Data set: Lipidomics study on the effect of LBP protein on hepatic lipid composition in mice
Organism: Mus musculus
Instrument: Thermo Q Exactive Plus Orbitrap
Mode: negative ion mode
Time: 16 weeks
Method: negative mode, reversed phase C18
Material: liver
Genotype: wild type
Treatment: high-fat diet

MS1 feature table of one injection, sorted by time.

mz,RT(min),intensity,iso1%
214.1432,3.08,5.4e4,-
225.1475,3.08,3.8e4,-
746.2383,3.10,3.5e5,35
600.2564,3.10,2.0e5,-
983.6029,3.10,1.9e5,53
578.2739,3.10,1.7e5,-
606.2527,3.10,1.5e5,-
662.2747,3.10,1.4e5,-
594.2865,3.10,1.2e5,-
283.2622,3.10,1.2e5,-
694.2205,3.10,1.1e5,-
784.1928,3.10,7.7e4,-
693.2153,3.10,7.6e4,-
758.2097,3.10,6.0e4,-
404.1017,3.10,5.4e4,-
950.1989,3.10,4.7e4,-
752.1943,3.10,4.6e4,-
253.1427,3.10,4.3e4,-
513.3404,3.10,3.9e4,-
210.9479,3.12,2.1e5,-
716.2054,3.12,1.4e5,-
625.2291,3.12,1.1e5,-
690.2235,3.12,8.6e4,-
949.5242,3.12,6.1e4,-
846.1617,3.12,5.6e4,-
330.9190,3.12,5.2e4,-
332.8579,3.12,5.1e4,-
888.2284,3.12,4.8e4,-
608.2498,3.12,4.8e4,-
228.7968,3.15,1.2e5,-
578.3432,3.15,7.2e4,-
668.2456,3.15,4.7e4,-
253.9634,3.15,4.4e4,-
215.0671,3.17,4.5e4,-
574.3090,3.19,5.8e4,-
379.9192,3.22,6.3e4,-
490.9291,3.22,5.8e4,-
539.1347,3.22,5.8e4,-
294.1770,3.22,4.8e4,-
335.0586,3.22,4.1e4,-
